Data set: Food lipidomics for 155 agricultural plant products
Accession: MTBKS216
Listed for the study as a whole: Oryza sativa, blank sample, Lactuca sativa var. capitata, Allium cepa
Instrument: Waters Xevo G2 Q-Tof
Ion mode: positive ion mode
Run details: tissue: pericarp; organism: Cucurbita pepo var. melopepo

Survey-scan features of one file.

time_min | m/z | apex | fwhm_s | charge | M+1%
12.32 | 872.581 | 2.7e2 | 3 | - | -
12.32 | 671.460 | 2.5e2 | 2 | - | -
12.32 | 690.499 | 4.4e2 | 3 | - | -
12.32 | 130.053 | 2.5e2 | 3 | - | -
12.33 | 205.073 | 4.5e2 | 2 | - | -
12.33 | 207.163 | 2.7e2 | 2 | - | -
12.33 | 693.449 | 4.5e2 | 5 | 1 | 34
12.33 | 125.107 | 2.4e2 | 4 | - | -
12.33 | 689.489 | 2.4e2 | 1 | - | -
12.34 | 714.489 | 3.7e2 | 2 | - | -
12.34 | 427.369 | 3.5e2 | 2 | - | -
12.34 | 688.498 | 1.0e3 | 3 | - | -
12.34 | 371.315 | 3.3e2 | 2 | - | -
12.34 | 715.435 | 4.0e2 | 2 | - | -
12.35 | 111.094 | 2.9e2 | 2 | - | -
12.35 | 167.033 | 6.3e2 | 4 | - | -
12.35 | 241.202 | 4.5e2 | 2 | - | -
12.35 | 427.378 | 2.6e2 | 5 | - | -
12.36 | 171.133 | 3.0e2 | 2 | - | -
12.36 | 215.129 | 2.8e2 | 2 | - | -
12.36 | 129.107 | 2.5e2 | 3 | - | -
12.37 | 149.023 | 1.1e3 | 6 | - | -
12.37 | 167.036 | 5.2e2 | 2 | - | -
12.37 | 158.153 | 2.6e2 | 3 | - | -
12.37 | 671.466 | 5.1e2 | 2 | - | -
12.38 | 712.495 | 7.3e2 | 3 | - | -
12.38 | 279.156 | 6.5e2 | 3 | - | -
12.38 | 171.135 | 2.5e2 | 5 | - | -
12.38 | 392.279 | 6.5e2 | 4 | - | -
12.39 | 710.468 | 6.8e2 | 3 | - | -
12.39 | 251.130 | 4.9e2 | 1 | - | -
12.39 | 241.207 | 3.2e2 | 1 | - | -
12.39 | 893.543 | 2.6e2 | 4 | - | -
12.40 | 690.506 | 4.9e2 | 2 | - | -
12.40 | 694.441 | 2.4e2 | 3 | - | -
12.40 | 392.288 | 7.3e2 | 3 | - | -
12.40 | 188.961 | 8.0e2 | 3 | - | -
12.40 | 871.575 | 4.4e2 | 3 | - | -
12.41 | 710.453 | 6.3e2 | 3 | - | -
12.41 | 689.498 | 4.7e2 | 2 | - | -
12.42 | 171.148 | 5.1e2 | 3 | - | -
12.42 | 199.175 | 4.2e2 | 2 | - | -
12.42 | 427.381 | 4.0e2 | 4 | - | -
12.42 | 241.203 | 3.9e2 | 3 | - | -
12.42 | 209.079 | 4.7e2 | 2 | - | -
12.43 | 149.932 | 1.1e3 | 35 | - | -
12.43 | 716.533 | 3.2e2 | 4 | - | -
12.43 | 392.293 | 3.8e2 | 2 | - | -
12.44 | 209.085 | 6.6e2 | 2 | - | -
12.44 | 693.455 | 8.8e2 | 2 | - | -
12.45 | 573.489 | 4.3e2 | 3 | - | -
12.45 | 338.344 | 2.9e2 | 5 | - | -
12.45 | 279.161 | 4.2e2 | 2 | - | -
12.46 | 130.053 | 2.9e2 | 2 | - | -
12.46 | 715.448 | 2.5e2 | 2 | - | -
12.46 | 392.286 | 7.0e2 | 5 | - | -
12.47 | 710.483 | 1.1e3 | 1 | 1 | 32
12.47 | 694.451 | 4.0e2 | 1 | - | -
12.47 | 1319.205 | 3.6e2 | 2 | - | -
12.47 | 241.206 | 3.5e2 | 2 | - | -
12.48 | 188.959 | 9.8e2 | 5 | - | -
12.49 | 688.491 | 1.1e3 | 6 | - | -
12.49 | 671.453 | 4.1e2 | 2 | - | -
12.49 | 167.033 | 5.8e2 | 2 | - | -
12.49 | 714.515 | 3.0e2 | 2 | - | -
12.49 | 871.565 | 2.5e2 | 4 | - | -
12.51 | 234.054 | 3.5e2 | 2 | - | -
12.51 | 715.425 | 4.6e2 | 2 | - | -
12.51 | 714.490 | 3.6e2 | 5 | - | -
12.51 | 893.550 | 3.0e2 | 4 | - | -
12.52 | 711.481 | 5.8e2 | 2 | - | -
12.52 | 672.466 | 2.9e2 | 1 | - | -
12.53 | 573.490 | 2.9e2 | 6 | - | -
12.53 | 671.467 | 2.8e2 | 4 | - | -
12.53 | 690.506 | 6.0e2 | 4 | - | -
12.53 | 710.473 | 4.9e2 | 3 | - | -
12.54 | 188.961 | 1.1e3 | 2 | - | -
12.54 | 190.959 | 1.0e3 | 2 | - | -
12.54 | 147.937 | 9.3e2 | 2 | - | -
12.54 | 170.132 | 1.1e3 | 5 | - | -
12.54 | 575.497 | 3.2e2 | 3 | - | -
12.54 | 871.580 | 2.9e2 | 3 | - | -
12.54 | 149.933 | 1.0e3 | 4 | - | -
12.54 | 695.458 | 3.1e2 | 3 | - | -
12.55 | 712.512 | 4.9e2 | 2 | - | -
12.55 | 695.469 | 3.2e2 | 3 | - | -
12.55 | 167.036 | 4.9e2 | 4 | - | -
12.56 | 190.956 | 8.3e2 | 2 | - | -
12.56 | 338.344 | 3.7e2 | 3 | - | -
12.57 | 279.165 | 6.5e2 | 3 | - | -
12.57 | 715.420 | 3.6e2 | 2 | - | -
12.57 | 171.136 | 5.9e2 | 1 | - | -
12.57 | 689.498 | 3.3e2 | 7 | - | -
12.57 | 392.290 | 4.8e2 | 6 | - | -
12.57 | 129.103 | 4.6e2 | 2 | - | -
12.57 | 694.441 | 2.7e2 | 4 | - | -
12.58 | 427.369 | 4.4e2 | 2 | - | -
12.58 | 183.148 | 2.7e2 | 1 | - | -
12.59 | 199.168 | 3.2e2 | 3 | - | -
12.59 | 149.025 | 6.1e2 | 7 | - | -
12.60 | 171.104 | 5.7e2 | 2 | - | -
12.60 | 893.535 | 3.2e2 | 2 | - | -
12.60 | 710.485 | 5.9e2 | 3 | - | -
12.60 | 696.474 | 3.5e2 | 4 | - | -
12.61 | 149.933 | 1.2e3 | 8 | - | -
12.61 | 188.962 | 8.8e2 | 4 | 1 | 8
12.61 | 712.503 | 3.1e2 | 3 | - | -
12.61 | 129.103 | 5.8e2 | 1 | - | -
12.61 | 693.462 | 3.1e2 | 3 | - | -
12.61 | 427.381 | 2.6e2 | 2 | - | -
12.62 | 695.451 | 6.6e2 | 2 | - | -
12.62 | 573.484 | 5.2e2 | 1 | - | -
12.62 | 167.033 | 4.0e2 | 2 | - | -
12.62 | 892.539 | 7.9e2 | 2 | - | -
12.62 | 693.437 | 4.5e2 | 1 | - | -
12.63 | 688.504 | 7.5e2 | 3 | - | -
12.63 | 720.463 | 4.3e2 | 1 | - | -
12.63 | 188.958 | 1.0e3 | 2 | - | -
12.63 | 711.471 | 6.4e2 | 1 | - | -
12.63 | 689.481 | 6.3e2 | 2 | - | -
12.63 | 427.374 | 2.8e2 | 2 | - | -
12.63 | 279.159 | 2.6e2 | 2 | - | -
12.63 | 756.562 | 2.5e2 | 3 | - | -
12.64 | 219.177 | 3.3e2 | 2 | - | -
12.64 | 169.134 | 2.5e2 | 2 | - | -
12.64 | 241.202 | 5.2e2 | 3 | - | -
12.64 | 691.494 | 4.7e2 | 2 | - | -
12.65 | 167.037 | 3.4e2 | 2 | - | -
12.65 | 170.129 | 1.2e3 | 6 | - | -
12.65 | 190.959 | 9.8e2 | 17 | - | -
12.65 | 693.429 | 4.2e2 | 2 | - | -
12.66 | 690.486 | 5.4e2 | 2 | - | -
12.66 | 419.319 | 4.3e2 | 2 | - | -
12.66 | 714.486 | 2.6e2 | 2 | - | -
12.67 | 118.090 | 5.2e2 | 1 | - | -
12.67 | 715.432 | 3.0e2 | 4 | - | -
12.67 | 170.133 | 1.1e3 | 3 | - | -
12.67 | 693.452 | 5.1e2 | 2 | - | -
12.67 | 715.418 | 4.1e2 | 4 | - | -
12.67 | 671.465 | 3.5e2 | 2 | - | -
12.68 | 694.456 | 4.0e2 | 3 | - | -
12.68 | 149.022 | 3.8e2 | 2 | - | -
12.69 | 712.485 | 6.5e2 | 9 | - | -
12.69 | 779.543 | 2.6e2 | 2 | - | -
12.69 | 111.094 | 2.5e2 | 1 | - | -
12.70 | 689.493 | 8.9e2 | 2 | - | -
12.70 | 573.473 | 2.6e2 | 1 | - | -
12.70 | 207.156 | 2.5e2 | 4 | - | -
12.71 | 597.475 | 2.8e2 | 2 | - | -
12.72 | 710.498 | 4.8e2 | 2 | - | -
12.72 | 693.439 | 6.2e2 | 3 | 1 | 56
12.72 | 671.470 | 4.8e2 | 3 | - | -
12.73 | 713.496 | 3.7e2 | 2 | - | -
12.73 | 717.443 | 2.9e2 | 2 | - | -
12.74 | 129.104 | 8.1e2 | 4 | - | -
12.74 | 167.037 | 2.6e2 | 1 | - | -
12.74 | 692.508 | 2.6e2 | 3 | - | -
12.74 | 241.202 | 4.4e2 | 4 | - | -
12.75 | 695.471 | 2.6e2 | 4 | - | -
12.75 | 392.294 | 2.6e2 | 2 | - | -
12.76 | 171.140 | 3.3e2 | 2 | - | -
12.76 | 171.150 | 4.8e2 | 3 | - | -
12.76 | 695.453 | 3.9e2 | 4 | - | -
12.76 | 671.459 | 3.9e2 | 4 | - | -
12.76 | 234.055 | 6.2e2 | 2 | - | -
12.76 | 691.520 | 4.6e2 | 2 | - | -
12.77 | 711.455 | 4.3e2 | 3 | - | -
12.77 | 713.481 | 3.7e2 | 3 | - | -
12.77 | 714.521 | 5.1e2 | 1 | - | -
12.78 | 129.109 | 5.1e2 | 1 | - | -
12.78 | 714.498 | 4.5e2 | 3 | - | -
12.79 | 691.504 | 6.3e2 | 3 | - | -
12.79 | 713.488 | 4.1e2 | 2 | - | -
12.79 | 118.090 | 2.4e2 | 4 | - | -
12.79 | 118.084 | 6.4e2 | 2 | - | -
12.80 | 197.040 | 3.3e2 | 2 | - | -
12.80 | 199.000 | 2.5e2 | 2 | - | -
12.80 | 186.046 | 5.1e2 | 2 | - | -
12.80 | 207.159 | 2.8e2 | 2 | - | -
12.81 | 481.810 | 5.4e2 | 1 | - | -
12.81 | 555.888 | 5.0e2 | 2 | - | -
12.81 | 241.208 | 4.4e2 | 3 | - | -
12.81 | 541.885 | 3.9e2 | 1 | - | -
12.81 | 573.484 | 4.4e2 | 5 | - | -
12.82 | 672.476 | 2.6e2 | 1 | - | -
12.83 | 714.509 | 6.9e2 | 2 | - | -
12.83 | 713.487 | 4.2e2 | 2 | - | -
12.83 | 711.499 | 2.6e2 | 2 | - | -
12.83 | 716.528 | 3.3e2 | 1 | - | -
12.83 | 575.504 | 4.7e2 | 2 | - | -
12.84 | 147.933 | 1.4e3 | 21 | - | -
12.84 | 573.476 | 5.0e2 | 2 | - | -
12.84 | 695.453 | 4.2e2 | 2 | - | -
12.84 | 671.460 | 4.1e2 | 5 | - | -
12.84 | 188.960 | 9.5e2 | 2 | - | -
12.84 | 139.126 | 2.8e2 | 2 | - | -
12.85 | 170.127 | 9.3e2 | 2 | - | -
12.85 | 541.876 | 2.8e2 | 3 | - | -
12.86 | 574.495 | 2.5e2 | 2 | - | -
12.86 | 207.160 | 4.0e2 | 2 | - | -
